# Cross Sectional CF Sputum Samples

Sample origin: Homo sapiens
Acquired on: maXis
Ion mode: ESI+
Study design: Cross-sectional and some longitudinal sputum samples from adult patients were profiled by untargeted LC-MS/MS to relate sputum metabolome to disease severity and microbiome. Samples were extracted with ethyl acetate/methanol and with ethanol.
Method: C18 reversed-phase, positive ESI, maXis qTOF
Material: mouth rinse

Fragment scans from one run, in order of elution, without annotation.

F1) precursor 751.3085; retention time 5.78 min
437.195  100
438.196  48
337.102  41
338.106  17
184.071  13
509.010  13
480.907  12
330.126  12
467.191  12
293.045  12
666.807  12
435.202  11
534.173  11
90.974  10
102.056  10
440.651  10
621.269  10
406.031  10
336.988  10
119.092  10
439.192  10
440.847  10
599.790  10
651.922  10
224.022  9
456.218  9
178.042  9
282.146  9

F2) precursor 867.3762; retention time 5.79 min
453.170  100
454.171  42
437.186  21
455.163  17
453.263  14
585.706  14
369.182  14
453.052  13
270.146  12
605.548  12
490.193  12
474.996  12
221.127  12
287.268  12
668.127  12
346.868  11
260.895  11
439.197  11
449.926  11
768.958  11
135.000  11
320.795  11
763.835  11
249.162  10
551.883  10
300.128  10
365.030  10
686.836  10

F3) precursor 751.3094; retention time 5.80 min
437.191  100
337.103  39
438.198  23
441.200  22
439.206  20
184.069  12
255.751  12
281.136  11
132.986  10
414.280  10
284.154  10
276.010  9
225.151  9
481.797  9
507.043  9
540.778  9
580.125  9
656.667  9
175.068  8
393.038  8
590.953  8
207.088  8
373.899  8
689.987  8
116.072  8
440.201  8
453.183  8
552.939  8

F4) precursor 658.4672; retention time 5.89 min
244.263  100
437.192  45
245.268  21
439.195  15
363.081  11
357.951  10
340.830  10
438.259  10
135.005  10
245.729  10
400.283  10
244.938  10
348.213  10
651.617  10
438.189  9
246.265  9
176.964  9
432.696  9
493.159  9
288.114  9
120.083  8
541.850  8
88.012  8
641.140  8
245.311  8
577.011  8
175.929  8
235.129  8

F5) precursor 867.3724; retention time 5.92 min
453.167  100
454.171  30
437.193  15
438.197  9
455.170  4

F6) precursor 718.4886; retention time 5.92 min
304.284  100
305.286  24
437.190  12
184.071  4
256.262  3

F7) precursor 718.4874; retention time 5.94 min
304.285  100
437.192  25
305.287  24
304.325  9
256.263  9
306.299  9
437.240  7
115.091  6
472.042  6
184.071  6
192.212  6
563.063  6
135.007  6
208.097  6
359.359  5
502.201  5
334.965  5
80.948  5
215.141  5
206.046  5
379.071  5
121.083  5
304.199  5
340.999  5
492.983  5
315.190  5
482.927  5
698.787  5

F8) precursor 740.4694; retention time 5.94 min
437.191  100
438.196  37
326.261  19
327.252  15
386.094  12
377.050  11
469.230  11
151.028  11
337.107  10
408.081  10
423.962  10
190.922  10
635.020  10
228.165  9
294.927  9
222.987  9
308.891  9
414.746  9
359.033  9
607.066  9
184.084  8
216.154  8
310.882  8
329.133  8
367.824  8
537.524  8
245.072  8
439.202  8

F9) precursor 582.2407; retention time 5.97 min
437.193  100
438.199  25
168.036  11
321.015  10
230.084  9
302.927  9
440.221  9
156.846  9
427.107  9
179.027  9
256.817  9
303.159  9
457.106  9
406.359  8
292.022  8
540.343  8
205.054  8
401.047  8
309.219  8
505.160  8
130.066  8
358.199  8
483.076  8
164.924  7
307.777  7
406.953  7
409.192  7
434.824  7

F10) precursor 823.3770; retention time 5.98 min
437.192  100
438.198  33
409.176  19
410.184  7
439.200  5
184.071  4
162.050  4
440.220  3

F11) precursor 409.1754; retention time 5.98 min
409.176  100
175.036  12
110.076  12
195.117  12
234.045  10
241.219  10
292.083  10
301.131  9
229.135  9
177.028  9
225.149  9
227.091  8
202.970  7
371.175  7
285.156  7
142.006  6
134.020  6
403.783  4

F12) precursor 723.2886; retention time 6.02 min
337.105  100
437.190  64
338.109  31
409.172  28
184.073  15
120.079  14
409.222  13
438.195  13
270.761  13
307.111  12
333.330  12
453.187  12
310.279  11
187.112  11
338.164  10
499.067  10
546.233  10
135.007  10
336.014  10
369.954  10
387.184  10
305.219  10
309.139  10
339.108  10
307.146  9
309.172  9
428.666  9
629.227  9

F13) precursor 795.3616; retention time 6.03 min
409.174  100
437.191  41
410.179  22
388.196  20
184.073  18
438.192  11
265.122  10
669.822  10
195.023  10
411.177  9
389.195  9
651.050  9
408.945  9
209.798  8
491.889  8
203.103  8
655.689  8
387.195  8
407.226  7
345.075  7
413.298  7
460.867  7
453.204  7
378.224  7
438.280  7
380.156  7
404.219  7
331.138  6

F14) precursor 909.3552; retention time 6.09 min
437.192  100
438.197  38
495.147  29
499.166  8
497.143  7
493.367  6
501.160  6
492.136  6
453.166  5
491.128  5
514.861  5
203.190  4
479.182  4
46.027  4
484.326  4
134.073  4
458.377  4
119.083  4
439.197  4
445.199  4
565.192  4
278.041  4
420.975  4
438.248  4
437.294  4
471.156  4
490.457  4
420.885  3

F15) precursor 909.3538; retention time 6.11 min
437.193  100
438.195  25
495.153  18
497.146  9
499.156  7
496.150  6
311.259  5
491.135  5
489.191  4
415.206  4
496.263  3
438.281  3

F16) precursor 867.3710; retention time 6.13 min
453.166  100
454.171  21
455.169  17

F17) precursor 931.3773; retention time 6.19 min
517.171  100
518.174  18
437.194  12
519.168  9
516.170  6
496.189  5
495.181  4
454.186  4
520.170  4
244.018  4
205.110  4
450.989  3
337.279  3
220.743  3
459.186  3
102.032  3
818.904  3
471.132  3

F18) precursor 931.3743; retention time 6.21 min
517.172  100
437.191  99
518.174  31
438.198  21
415.207  11
496.200  11
495.191  9
519.183  9
497.198  9
516.161  8
201.124  7
416.205  6
691.324  6
439.118  6
507.942  6
398.210  6
157.170  6
401.437  6
517.241  6
253.917  5
461.011  5
492.802  5
490.135  5
522.049  5
119.082  5
457.226  5
514.216  5
422.763  5

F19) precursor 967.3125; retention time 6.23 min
437.192  100
438.197  30
551.133  16
513.115  16
549.197  12
374.202  12
531.114  12
517.167  10
217.087  10
427.275  10
521.209  10
550.207  10
437.261  9
302.035  9
513.153  9
628.598  9
549.130  9
538.288  8
104.108  8
557.162  8
820.891  8
960.704  8
397.048  8
514.108  8
269.809  7
270.790  7
292.701  7
768.302  7

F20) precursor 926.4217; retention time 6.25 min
517.172  100
922.007  26
495.190  21
923.009  17
437.185  11
496.191  9
518.183  8
415.225  6
369.174  6
415.202  6
423.904  5
133.092  4
496.365  4
497.192  4
447.719  4
539.281  4
493.438  4
430.969  4
511.039  4
794.984  4
718.818  4
512.211  4
484.895  3
438.197  3
445.996  3
495.267  3
487.569  3
494.781  3

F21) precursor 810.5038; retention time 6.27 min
316.321  100
317.323  35
184.072  12
316.361  11
437.189  7
316.279  7
315.931  5
290.715  5
517.175  5
319.073  4
208.002  4
398.777  4
318.321  4
395.125  4
137.068  4
300.907  4
519.930  4
336.280  4
791.311  4
320.011  4
376.347  4
86.096  3
315.878  3
519.191  3
633.112  3
224.024  3
340.302  3
434.281  3

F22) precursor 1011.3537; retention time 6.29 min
517.172  100
518.173  32
495.190  11
519.184  8
89.110  7
496.195  7
250.268  7
786.348  7
165.106  7
214.791  6
516.956  6
437.195  6
438.197  6
118.968  6
596.139  6
954.872  6
337.060  5
496.232  5
565.187  5
119.088  5
479.156  5
285.139  5
412.078  5
484.068  5
574.698  5
243.137  4
453.183  4
566.194  4

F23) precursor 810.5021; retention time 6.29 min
316.320  100
437.187  15
317.321  14
184.072  14
438.197  13
319.088  8
453.144  8
398.178  7
207.996  7
471.178  7
318.322  6
395.232  6
281.956  6
192.080  6
194.199  6
395.295  5
607.193  5
217.195  5
281.145  5
393.195  5
244.120  5
146.986  5
184.100  5
471.342  5
497.269  5
591.049  5
725.491  5
395.173  5

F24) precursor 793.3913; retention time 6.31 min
437.193  100
438.200  23
439.221  19
184.074  15
606.556  15
439.195  12
377.180  11
379.187  11
367.161  10
185.073  9
379.102  9
790.653  9
511.116  8
471.161  8
478.221  8
165.205  8
424.109  8
304.279  8
345.164  8
612.392  8
363.854  8
299.953  7
377.274  7
380.231  7
381.133  7
303.122  7
353.288  7
378.193  7

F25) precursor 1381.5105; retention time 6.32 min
437.193  100
438.194  22
553.110  19
549.090  16
548.092  13
555.111  12
439.195  11
550.092  11
554.120  7
547.091  6
852.400  6
1276.083  6
1364.160  5
542.846  5
497.176  5
884.212  5
922.002  5
379.408  5
436.979  4
318.236  4
197.113  4
317.156  4
480.515  4
611.074  4
378.313  4
513.086  4
462.768  4
518.947  4

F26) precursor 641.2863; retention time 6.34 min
233.075  100
300.110  70
437.192  36
367.151  35
434.683  34
166.036  23
119.085  22
367.654  22
301.117  21
234.084  16
254.107  15
309.120  15
153.033  14
225.186  13
435.687  13
438.191  13
236.090  11
158.962  11
97.099  11
168.038  11
391.105  11
210.140  10
435.181  10
242.078  10
441.052  10
167.004  9
437.265  9
369.656  9

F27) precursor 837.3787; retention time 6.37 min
437.194  100
423.178  87
424.181  31
249.113  21
438.196  15
226.094  15
416.221  14
158.054  13
419.239  13
268.117  12
594.359  12
424.232  12
317.092  12
419.180  12
339.313  11
135.081  11
292.127  11
423.037  11
345.175  11
133.066  11
420.213  11
427.193  11
421.217  11
119.087  10
267.123  10
131.991  10
391.912  10
423.247  10

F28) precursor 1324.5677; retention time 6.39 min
495.150  100
497.149  42
437.191  33
496.155  28
438.197  20
499.163  13
498.151  11
491.141  9
509.247  6
909.371  6
408.032  5
906.318  5
907.326  5
383.091  5
492.130  5
914.195  5
400.224  4
495.051  4
495.292  4
439.204  4
517.168  4
281.135  4
477.147  4
398.773  4
518.159  4
492.890  4
850.653  4
500.269  4

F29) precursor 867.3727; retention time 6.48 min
451.209  100
453.167  57
452.215  27
437.192  25
454.169  15
438.194  14
393.160  10
455.164  8
453.226  7
415.264  7
415.211  7
439.488  6
414.037  6
537.823  6
413.075  6
455.042  6
469.234  6
525.252  5
765.325  5
451.291  5
281.089  5
342.285  5
449.315  5
603.546  5
453.273  5
455.215  5
456.178  5
606.542  5

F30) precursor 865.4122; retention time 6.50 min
451.206  100
453.168  56
452.212  39
454.167  21
453.209  17
437.193  12
603.527  12
415.203  10
455.167  9
419.267  7
119.091  7
107.089  6
438.203  6
414.017  6
461.156  6
254.772  6
393.157  6
345.167  5
440.192  5
134.107  5
223.222  5
754.326  5
354.679  5
446.315  5
338.108  5
171.124  5
438.496  5
281.142  4

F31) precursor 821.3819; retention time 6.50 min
407.182  100
184.076  31
408.180  29
405.168  20
437.198  13
226.995  12
281.132  11
438.205  11
119.083  10
403.247  10
189.130  10
129.102  10
406.091  9
405.258  8
356.103  8
481.164  8
223.139  8
254.966  8
473.186  8
86.101  8
404.238  7
437.252  7
251.133  7
325.092  7
386.218  7
436.255  7
387.207  7
409.233  7

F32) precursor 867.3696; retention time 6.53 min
451.207  100
453.164  94
454.166  44
452.206  36
437.195  27
455.170  24
453.214  19
471.157  17
452.160  13
305.069  11
436.259  10
386.476  10
263.144  10
279.133  9
453.080  9
313.104  9
449.186  9
542.336  9
357.710  9
302.146  9
216.923  8
453.339  8
184.071  8
288.979  8
416.492  8
313.037  8
604.534  8
325.156  8

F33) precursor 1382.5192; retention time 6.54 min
437.192  100
438.193  26
555.105  24
553.110  13
557.159  11
852.390  10
439.209  8
970.319  8
851.388  7
343.403  6
364.897  6
656.823  6
556.106  5
437.111  5
971.293  5
142.945  5
330.787  5
531.089  5
910.603  5
551.055  5
841.516  5
853.407  5
969.213  5
557.026  5
670.054  5
686.147  5
342.995  5
552.123  5

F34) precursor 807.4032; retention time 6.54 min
437.192  100
393.204  47
391.186  45
438.198  37
392.187  25
395.236  11
394.208  10
233.127  7
395.271  7
184.074  7
135.004  7
410.674  7
393.299  7
112.909  7
605.533  7
335.128  6
306.199  6
162.100  6
357.191  6
361.276  6
395.967  6
221.153  6
243.130  6
173.053  6
415.016  6
390.166  5
636.989  5
110.019  5

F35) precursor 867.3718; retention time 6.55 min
453.166  100
451.207  71
454.170  46
452.208  38
437.197  28
605.543  15
453.215  13
455.170  12
438.196  11
450.217  11
184.073  9
322.127  9
454.226  9
316.016  8
405.883  8
453.288  8
391.192  8
439.207  8
455.248  8
419.377  7
102.054  7
449.154  7
359.039  7
393.211  7
283.092  7
304.129  7
265.251  7
359.951  7

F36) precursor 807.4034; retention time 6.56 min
437.192  100
438.195  41
393.201  24
391.188  19
439.205  12
394.209  11
184.071  11
451.846  7
392.197  6
395.237  6
353.007  6
115.074  6
252.162  6
392.746  6
119.088  6
437.078  6
451.207  6
670.163  6
217.084  6
357.117  6
591.087  6
366.239  5
395.278  5
282.841  5
221.148  5
275.874  5
486.305  5
267.051  5

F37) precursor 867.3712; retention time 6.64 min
453.167  100
454.171  40
437.193  30
455.170  14
438.194  14
236.041  5
451.207  5
456.162  4
439.203  4
303.118  4
211.141  3
282.146  3
452.201  3
102.054  3
440.947  3
452.891  3
453.829  3

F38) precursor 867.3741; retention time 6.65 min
453.167  100
437.192  38
454.168  35
455.165  14
439.203  12
451.208  11
438.201  9
452.221  7
410.953  6
456.168  6
320.136  5
503.084  5
609.012  5
594.330  4
471.187  4
483.277  4
334.834  4
646.214  4
686.987  4
809.590  4
606.551  4
148.901  4
438.259  4
330.118  4
572.056  4
603.528  4
492.290  4
339.261  3

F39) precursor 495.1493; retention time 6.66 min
437.193  100
184.073  76
438.197  33
150.974  18
421.112  18
393.086  17
365.133  16
155.066  16
259.090  15
57.978  14
124.993  14
323.134  13
493.239  13
140.987  13
303.132  13
338.030  13
348.896  12
176.071  12
416.042  12
95.082  12
147.005  11
296.985  11
455.227  11
391.156  11
480.327  11
394.085  10
404.674  10
337.026  9

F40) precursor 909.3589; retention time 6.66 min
437.192  100
438.197  52
495.157  28
396.193  12
495.245  12
291.967  11
473.135  11
496.172  11
642.999  11
415.217  11
292.735  11
498.147  11
265.967  11
380.035  10
477.191  9
357.147  9
499.244  9
491.135  9
500.288  9
276.945  9
336.302  9
223.070  8
373.061  8
405.202  8
721.160  8
422.387  8
453.153  8
726.685  8

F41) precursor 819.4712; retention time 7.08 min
421.231  100
184.074  34
420.182  33
419.180  29
437.186  17
264.859  15
358.057  14
422.237  14
420.380  14
792.106  13
492.493  13
760.537  13
121.103  13
405.174  13
761.573  12
423.236  12
435.148  12
705.271  12
168.036  12
221.053  12
631.580  12
467.140  12
133.981  11
162.050  11
321.133  11
389.013  11
816.080  11
425.174  11

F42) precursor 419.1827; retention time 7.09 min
419.182  100
221.055  20
146.980  19
321.145  17
120.088  15
175.014  12
258.032  11
293.045  11
309.188  10
206.897  10
141.091  9
124.085  9
286.114  9
149.058  9
416.314  9
361.072  9
199.086  8
258.854  8
416.225  8
178.972  8
248.993  8
249.181  8
323.853  8
356.674  7
94.951  7
203.049  7
228.952  7
299.168  7

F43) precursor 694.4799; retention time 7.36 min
419.182  100
301.138  29
420.183  26
694.475  18
135.002  10
523.462  6
83.047  6
281.842  6
397.196  6
304.983  6
484.177  6
172.030  5
372.155  5
376.825  5
378.262  5
349.981  5
664.631  5
279.158  5
184.881  5
283.099  5
357.255  5
682.425  5
153.001  5
250.806  5
405.878  5
216.010  4
355.259  4
421.188  4

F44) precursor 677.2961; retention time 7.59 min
677.297  100
409.173  32
184.074  16
601.258  13
216.109  12
209.095  11
293.174  11
314.110  10
657.323  10
337.098  10
283.138  10
135.006  9
361.011  9
346.249  9
659.046  9
294.912  8
302.951  8
607.211  8
663.253  8
545.189  8
303.093  8
379.039  8
664.831  8
424.473  7
544.207  7
622.222  7
281.212  7
364.183  7

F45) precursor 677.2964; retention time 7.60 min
677.299  100
409.175  27
657.318  12
600.254  11
471.129  11
621.239  11
622.235  11
472.134  10
410.179  9
371.189  7
172.053  6
184.092  6
405.162  6
447.176  6
363.933  6
86.096  6
544.182  6
400.231  6
455.215  6
337.104  6
661.089  6
298.127  6
370.188  6
135.004  5
369.191  5
314.121  5
474.974  5
545.205  5

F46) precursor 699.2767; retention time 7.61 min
699.275  100
205.107  13
463.002  13
303.142  13
320.901  13
405.930  12
580.133  12
174.067  12
382.037  12
162.047  12
176.066  11
337.107  11
339.286  11
449.225  11
621.362  11
364.256  10
269.140  10
421.256  10
270.149  10
301.175  9
356.891  9
383.188  9
541.378  9
301.138  9
147.067  9
459.765  8
120.038  8
365.242  8

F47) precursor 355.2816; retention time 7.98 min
355.281  100
205.062  13
300.173  13
184.886  11
230.145  11
301.093  10
139.074  10
144.093  9
203.134  8
170.070  8
156.095  8

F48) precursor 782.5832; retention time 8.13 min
184.074  100
339.285  14
389.310  13
599.502  12
146.981  7
724.501  7
367.126  7
60.894  7
390.327  7
399.866  7
535.967  7
579.277  7
153.134  7
340.286  7
418.295  7
577.523  7
185.077  6
168.041  6
403.196  6
140.072  6
467.307  6
482.189  6
111.117  6
97.068  6
417.345  6
305.976  6
338.270  6
520.642  6

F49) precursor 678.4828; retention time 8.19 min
678.487  100
184.075  26
107.068  17
298.969  16
265.267  14
323.213  14
461.307  13
589.204  13
313.368  13
523.481  12
248.880  12
389.123  12
308.887  12
514.198  12
391.235  11
437.219  11
453.894  11
656.121  11
203.066  10
252.272  10
239.087  9
263.902  9
138.054  9
271.019  9
273.180  9
363.945  9
518.807  9
178.119  8

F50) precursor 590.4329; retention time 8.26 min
590.430  100
295.251  6
359.028  6
177.941  6
98.981  6
303.059  6
92.067  5
177.125  5
459.966  5
472.573  5
176.068  5
384.061  5
135.003  5
248.927  5
238.080  5
263.031  5
271.153  5
327.332  5
81.069  5
286.995  5
397.278  5
474.948  4
111.041  4
470.803  4
232.091  4
532.332  4
587.425  4
97.105  4

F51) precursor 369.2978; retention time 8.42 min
369.299  100
124.830  9
230.145  8
256.270  7
131.061  7
189.135  6
331.341  6
170.150  6
63.917  5
180.993  5
244.204  5
315.335  5
365.008  4
324.334  4
350.153  4
235.126  4
123.106  4
205.131  4
224.781  4
337.181  4
140.852  4
365.829  2
